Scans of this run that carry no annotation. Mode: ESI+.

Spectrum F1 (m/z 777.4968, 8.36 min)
>30% at m/z 777.4938.
<5% at m/z 104.1061 184.0726.

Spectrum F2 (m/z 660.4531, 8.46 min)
>30% at m/z 227.1632.
5-30% at m/z 241.1792.
<5% at m/z 133.0851 211.1671 253.1784.

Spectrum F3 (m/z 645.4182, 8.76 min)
>30% at m/z 645.4160.
5-30% at m/z 517.3903.
<5% at m/z 135.0799 151.1096 184.0722 233.9309 347.1638 499.3796 517.1516 517.2664.

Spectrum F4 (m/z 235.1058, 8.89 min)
>30% at m/z 151.0385 235.1053.
5-30% at m/z 111.0531.
<5% at m/z 152.0417.

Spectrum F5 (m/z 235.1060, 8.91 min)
>30% at m/z 151.0386 235.1055.
5-30% at m/z 111.0532.
<5% at m/z 152.0418.

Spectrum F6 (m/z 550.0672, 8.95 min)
>30% at m/z 469.3109 470.3148.
5-30% at m/z 86.0954 95.0844 184.0728 259.2028 277.2150.
<5% at m/z 241.1943 513.3274 514.3359.

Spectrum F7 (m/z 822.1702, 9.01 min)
>30% at m/z 129.1591 184.0721 559.9748 785.6461.
5-30% at m/z 67.0818 69.0885 148.0506 152.1067 229.1140 300.8749.

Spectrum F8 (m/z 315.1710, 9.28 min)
>30% at m/z 154.1080 170.0851 315.1701.
5-30% at m/z 171.0886.
<5% at m/z 114.9608 153.1018 155.1116 181.0861 186.1643.

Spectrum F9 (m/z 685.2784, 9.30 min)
>30% at m/z 557.3639 605.4208.
5-30% at m/z 184.0726 261.1296 371.0310 499.1898 543.3841.
<5% at m/z 367.1113 579.3241 667.3792.

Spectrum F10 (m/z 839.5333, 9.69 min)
>30% at m/z 839.5303.
<5% at m/z 184.0738.

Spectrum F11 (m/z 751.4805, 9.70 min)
>30% at m/z 751.4786.

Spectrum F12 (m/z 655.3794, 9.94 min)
>30% at m/z 455.1633 575.4103 655.3764.
5-30% at m/z 323.0857 367.1112 411.1373 456.1665 513.3740 576.4138 637.3657.

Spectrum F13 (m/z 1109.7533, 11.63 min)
>30% at m/z 1109.7467.
5-30% at m/z 385.1753 386.1800.
<5% at m/z 214.0684 363.2486 387.4434 412.8890 647.7662 741.0919 1024.2161.

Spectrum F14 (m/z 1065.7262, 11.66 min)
>30% at m/z 1065.7211.
<5% at m/z 1065.9156 1066.0026.

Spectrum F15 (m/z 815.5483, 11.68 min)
>30% at m/z 589.3522 815.5447.
<5% at m/z 102.9963 263.1662 339.3216 413.2499 457.2720 501.3012 590.3498 777.1796.

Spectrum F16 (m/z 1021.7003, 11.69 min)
>30% at m/z 1021.6957.
<5% at m/z 1021.8832 1021.9615.

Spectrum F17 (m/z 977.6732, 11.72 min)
>30% at m/z 977.6697.
<5% at m/z 977.8420 977.9197.

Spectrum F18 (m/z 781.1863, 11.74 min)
>30% at m/z 781.1845.
5-30% at m/z 60.0266 61.0231 82.0808 85.0099 171.1251 227.1992 458.2684 633.3046 721.4758.

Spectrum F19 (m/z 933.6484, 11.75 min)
>30% at m/z 933.6439.
<5% at m/z 933.8020 933.8772.

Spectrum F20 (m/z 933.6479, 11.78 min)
>30% at m/z 933.6441.
<5% at m/z 659.3563 681.3332.

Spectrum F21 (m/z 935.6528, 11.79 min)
>30% at m/z 935.6506.
<5% at m/z 62.8981 127.1228 144.0892 217.9264 220.8311 297.9178 342.0477 435.7108 529.3375.

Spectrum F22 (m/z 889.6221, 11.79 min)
>30% at m/z 889.6179.
<5% at m/z 889.8348.

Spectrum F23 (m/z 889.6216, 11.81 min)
>30% at m/z 889.6182.
<5% at m/z 889.8358.

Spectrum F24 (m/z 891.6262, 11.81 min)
>30% at m/z 889.6183 891.6241.

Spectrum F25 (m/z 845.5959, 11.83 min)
>30% at m/z 845.5917.

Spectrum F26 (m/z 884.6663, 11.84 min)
>30% at m/z 848.6018 849.6039.
5-30% at m/z 149.9332 256.1016 819.0063 850.5919.
<5% at m/z 172.9151 236.1486 660.8919 760.4435.

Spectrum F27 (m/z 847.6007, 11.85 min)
>30% at m/z 845.5916 847.5974.
<5% at m/z 845.7279 845.7925.

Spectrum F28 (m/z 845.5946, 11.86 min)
>30% at m/z 845.5923.
<5% at m/z 845.7287 845.7939.

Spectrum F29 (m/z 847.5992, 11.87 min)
>30% at m/z 845.5919 847.5976.
<5% at m/z 845.7292.

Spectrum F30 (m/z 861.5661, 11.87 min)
>30% at m/z 801.5646 861.5649.
5-30% at m/z 803.5601.
<5% at m/z 69.0555 69.9531 73.9384 81.8822 166.9288 223.8936 287.7001.

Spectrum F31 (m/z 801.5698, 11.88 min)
>30% at m/z 801.5669.
<5% at m/z 801.6942 801.7520.

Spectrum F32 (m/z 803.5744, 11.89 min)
>30% at m/z 801.5662 803.5721.

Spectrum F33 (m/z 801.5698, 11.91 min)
>30% at m/z 801.5661.

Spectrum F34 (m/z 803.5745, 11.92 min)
>30% at m/z 801.5667 803.5726.

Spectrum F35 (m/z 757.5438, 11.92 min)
>30% at m/z 757.5403.
<5% at m/z 557.3641.

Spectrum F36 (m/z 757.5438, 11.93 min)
>30% at m/z 757.5403.
<5% at m/z 757.7105.

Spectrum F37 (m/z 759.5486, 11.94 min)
>30% at m/z 757.5402 759.5460.

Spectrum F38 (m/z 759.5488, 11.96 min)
>30% at m/z 757.5406 759.5463.

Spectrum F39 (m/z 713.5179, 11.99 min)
>30% at m/z 713.5151.
<5% at m/z 713.6213 713.6714.

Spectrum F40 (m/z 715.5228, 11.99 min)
>30% at m/z 715.5209.
5-30% at m/z 713.5150.

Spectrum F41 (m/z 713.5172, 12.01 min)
>30% at m/z 713.5150.

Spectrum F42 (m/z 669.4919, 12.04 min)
>30% at m/z 669.4885.
<5% at m/z 669.6302.

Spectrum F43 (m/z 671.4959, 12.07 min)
>30% at m/z 670.4916 671.4946.
<5% at m/z 670.6342.

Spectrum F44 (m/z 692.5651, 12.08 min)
>30% at m/z 85.0721 120.0189 135.9046 160.1084 161.9469 170.9521 215.1422 219.8799 227.2011 242.7785.

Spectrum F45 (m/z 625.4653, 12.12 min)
>30% at m/z 625.4623.

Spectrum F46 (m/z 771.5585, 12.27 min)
>30% at m/z 771.5552.
<5% at m/z 104.1068 195.0034 571.3774 572.3761.

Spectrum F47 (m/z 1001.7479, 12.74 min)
>30% at m/z 1001.7427.
5-30% at m/z 701.4767 702.4832.
<5% at m/z 130.9637 444.5324 654.2068 856.0898 918.0348 919.0825 947.4910.

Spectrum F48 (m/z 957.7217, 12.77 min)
>30% at m/z 957.7151.
5-30% at m/z 657.4500 658.4531.
<5% at m/z 86.9099 170.0446 288.8510 458.0268 567.9509 585.1441 855.8806.

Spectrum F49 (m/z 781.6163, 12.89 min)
>30% at m/z 481.3474 555.3996 781.6138.
5-30% at m/z 325.2327 345.2022.
<5% at m/z 93.8599 214.7889 394.4745 638.7571 652.2315.

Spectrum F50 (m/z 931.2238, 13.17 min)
>30% at m/z 931.2202.
5-30% at m/z 309.2769 310.2823 323.2587 324.2628.
<5% at m/z 158.1160 256.7582 304.9062 369.0616 437.3945.

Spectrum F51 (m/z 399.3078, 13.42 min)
>30% at m/z 399.3068.
<5% at m/z 381.3110.

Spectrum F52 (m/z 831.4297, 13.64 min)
>30% at m/z 555.2178 603.2171 831.4254.
5-30% at m/z 270.9846 273.1774 321.1783 329.0248.
<5% at m/z 230.9929 288.9953 556.2224.

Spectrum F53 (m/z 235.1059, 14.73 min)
>30% at m/z 151.0382 235.1061.
5-30% at m/z 111.0528 179.1058.
<5% at m/z 175.0747 175.1110 189.0911 189.1257 217.0851 217.1219.

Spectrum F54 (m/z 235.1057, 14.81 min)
>30% at m/z 151.0382 235.1056.
5-30% at m/z 111.0529 179.1062.
<5% at m/z 175.0747 175.1110 207.0527 207.1016 217.0855 217.1212.

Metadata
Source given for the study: environmental samples
Acquired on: LTQ Orbitrap Elite
Method: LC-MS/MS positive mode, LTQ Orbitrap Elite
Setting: surf zone
Site: Imperial Beach
Latitude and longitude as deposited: 32.58 N, 117.13 W
Extract: PPL solid-phase extraction
Material: seawater or river water
Project: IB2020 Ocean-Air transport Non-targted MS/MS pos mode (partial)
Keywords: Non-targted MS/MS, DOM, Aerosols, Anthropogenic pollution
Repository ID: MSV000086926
